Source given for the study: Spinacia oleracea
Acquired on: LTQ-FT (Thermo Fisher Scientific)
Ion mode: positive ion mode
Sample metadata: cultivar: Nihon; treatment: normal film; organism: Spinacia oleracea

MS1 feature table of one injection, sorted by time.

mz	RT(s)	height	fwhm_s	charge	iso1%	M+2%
790.625	2754	3.4e4	219	-	-	-
1133.747	2754	3.2e4	302	-	-	-
955.622	2756	8.0e4	82	-	-	-
1102.703	2756	7.3e4	1617	1	39	12
775.537	2757	2.9e5	63	1	45	11
937.591	2757	1.8e5	57	1	51	17
601.427	2759	2.0e5	37	1	43	-
788.618	2763	2.8e5	260	-	-	-
954.618	2763	1.5e5	84	-	-	-
1118.728	2763	7.8e4	149	-	-	-
613.484	2766	7.0e5	53	1	39	8
789.622	2770	1.4e5	290	-	-	-
1101.699	2770	1.2e5	1305	-	-	-
583.416	2770	3.7e4	12	1	34	-
1132.744	2773	4.9e4	290	-	-	-
540.948	2824	5.0e4	138	-	-	-
235.181	2830	1.6e5	74	1	14	2
601.427	2897	7.0e4	29	1	42	-
585.452	2899	5.2e5	36	1	35	7
747.506	2901	2.5e5	40	1	43	-
764.533	2901	2.3e5	48	1	46	-
778.549	2901	3.4e4	33	1	50	14
1355.784	2902	6.7e4	42	1	83	36
1494.009	2902	6.6e4	29	1	96	47
626.480	2902	3.3e4	36	1	42	-
496.341	2932	6.0e4	55	-	-	-
235.181	2986	1.2e5	14	1	15	-
609.282	3031	4.0e5	44	1	32	6
376.038	3031	2.4e5	1960	1	17	99
380.033	3031	7.2e4	2005	1	17	10
885.556	3031	4.7e4	140	1	69	17
308.001	3033	4.3e4	14	1	15	86
619.437	3033	3.4e4	10	1	45	-
235.181	3034	1.7e5	58	1	15	-
1139.656	3034	1.1e5	272	1	61	28
308.001	3065	3.1e4	26	-	-	-
619.437	3066	4.8e4	13	1	45	11
235.181	3071	1.2e5	10	-	-	-
540.614	3073	3.1e4	97	-	-	-
607.292	3081	7.4e5	21	1	37	6
308.001	3105	3.7e4	33	-	-	-
309.998	3107	3.1e4	28	1	15	-
235.181	3118	1.3e5	13	-	-	-
1123.680	3166	4.0e5	304	1	65	22
308.001	3168	3.2e4	50	-	-	-
897.631	3173	4.0e4	45	1	62	22
792.565	3179	3.0e4	17	1	51	-
599.411	3200	4.9e5	16	1	38	8
617.421	3200	1.3e5	14	1	39	8
235.181	3214	1.2e5	7	-	-	-
601.427	3216	4.8e4	15	1	47	11
615.406	3222	3.7e4	19	1	37	-
583.416	3241	3.4e4	19	1	42	-
235.181	3258	1.3e5	46	-	-	-
1383.815	3260	3.2e4	24	1	78	40
792.565	3262	8.6e4	22	1	52	15
613.484	3266	9.7e4	20	1	41	9
1132.743	3280	5.0e4	41	1	69	-
585.453	3285	6.0e4	29	1	37	9
927.590	3285	3.3e4	27	-	-	-
235.181	3289	1.2e5	13	-	-	-
926.587	3291	6.6e4	29	-	-	-
540.613	3303	4.0e5	9	3	87	-
235.181	3303	1.6e5	10	1	16	-
818.414	3303	5.0e4	13	2	67	-
552.855	3303	3.6e4	13	-	-	-
789.783	3303	3.2e4	9	-	-	-
810.416	3304	1.3e6	19	2	83	-
609.281	3304	1.2e6	21	1	32	6
308.001	3304	2.4e5	8	1	14	99
1101.701	3304	2.1e5	8	1	71	27
311.995	3304	7.7e4	8	1	10	9
350.117	3304	7.3e4	5	-	-	-
405.207	3304	5.4e4	21	-	-	-
405.458	3304	4.4e4	7	-	-	-
1360.765	3304	3.4e4	17	2	214	-
304.640	3304	3.3e4	7	2	25	-
405.458	3326	4.2e4	28	-	-	-
